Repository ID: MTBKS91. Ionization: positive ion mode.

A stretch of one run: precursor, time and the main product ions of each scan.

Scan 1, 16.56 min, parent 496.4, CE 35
283.2 100
479.0 90

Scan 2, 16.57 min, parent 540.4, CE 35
327.2 100
522.4 4
523.1 38

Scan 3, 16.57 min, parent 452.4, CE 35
239.1 42
435.0 100

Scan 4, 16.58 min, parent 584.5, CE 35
371.2 100
566.5 3
567.1 25

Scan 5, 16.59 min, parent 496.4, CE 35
283.2 100
478.5 8
479.1 84

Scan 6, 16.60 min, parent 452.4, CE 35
239.2 43
435.0 100

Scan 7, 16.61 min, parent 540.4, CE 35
327.2 100
523.1 46

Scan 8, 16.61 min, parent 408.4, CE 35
195.2 8
391.0 100

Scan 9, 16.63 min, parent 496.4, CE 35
283.2 92
479.0 100

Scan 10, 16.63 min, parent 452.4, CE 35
239.1 38
435.0 100

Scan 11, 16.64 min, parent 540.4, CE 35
327.2 100
522.5 5
523.1 39

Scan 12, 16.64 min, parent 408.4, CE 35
195.1 8
391.0 100

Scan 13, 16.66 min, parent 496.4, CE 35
283.2 94
479.1 100

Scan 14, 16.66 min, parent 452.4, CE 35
239.1 35
435.0 100

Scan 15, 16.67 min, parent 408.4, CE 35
195.1 8
391.0 100

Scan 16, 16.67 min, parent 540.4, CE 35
327.2 100
522.5 7
523.2 40

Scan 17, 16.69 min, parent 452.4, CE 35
239.2 34
435.0 100

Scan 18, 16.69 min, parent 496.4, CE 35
283.2 90
479.0 100

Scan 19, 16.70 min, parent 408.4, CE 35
195.2 9
390.5 15
391.1 100

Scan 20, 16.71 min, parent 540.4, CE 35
327.2 100
522.5 5
523.1 45

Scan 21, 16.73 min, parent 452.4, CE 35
239.2 35
435.0 100

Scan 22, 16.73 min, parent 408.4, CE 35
195.2 7
391.0 100

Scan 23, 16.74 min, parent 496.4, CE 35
283.2 89
479.0 100

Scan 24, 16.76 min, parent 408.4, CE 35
195.1 6
391.0 100

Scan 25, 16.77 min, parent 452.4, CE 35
239.1 31
435.0 100

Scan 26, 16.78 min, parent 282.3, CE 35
95.1 5
97.1 4
109.0 5
111.1 4
128.1 4
135.1 8
137.1 4
142.2 3
149.2 9
151.1 4
156.1 4
163.2 7
170.2 4
177.2 5
184.2 5
191.2 5
198.3 4
212.3 4
226.3 5
247.3 88
265.2 100

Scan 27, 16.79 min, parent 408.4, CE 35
195.2 7
391.0 100

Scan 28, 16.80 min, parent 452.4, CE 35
239.1 32
435.0 100

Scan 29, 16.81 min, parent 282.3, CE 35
95.1 4
97.0 4
109.1 5
111.1 4
121.1 3
123.2 3
128.2 4
135.2 7
137.2 4
142.1 3
149.2 8
151.2 4
156.2 4
163.2 7
165.2 4
170.2 4
177.2 6
184.2 5
191.2 5
198.3 5
212.2 4
226.3 4
247.3 88
265.2 100

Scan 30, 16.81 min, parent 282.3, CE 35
128.1 3
135.2 3
136.1 5
150.1 5
163.2 3
164.2 5
177.2 4
192.2 4
213.2 3
227.3 4
248.2 85
266.2 100

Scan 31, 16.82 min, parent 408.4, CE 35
195.1 7
390.9 100

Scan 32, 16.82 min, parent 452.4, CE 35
239.2 34
435.1 100

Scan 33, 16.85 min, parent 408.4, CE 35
195.1 7
391.0 100

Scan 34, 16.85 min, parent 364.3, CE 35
151.1 29
195.1 8
196.2 5
346.3 30
347.0 100

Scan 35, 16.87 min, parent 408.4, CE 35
195.1 8
391.0 100

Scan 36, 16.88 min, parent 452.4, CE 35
239.1 29
435.0 100

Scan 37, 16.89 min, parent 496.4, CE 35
283.2 78
478.6 12
479.2 100

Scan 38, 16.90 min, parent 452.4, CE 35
239.2 26
435.1 100

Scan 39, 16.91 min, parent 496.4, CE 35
283.2 90
478.5 14
479.1 100

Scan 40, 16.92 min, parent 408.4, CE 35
163.2 3
195.1 10
239.1 4
377.0 3
391.0 100
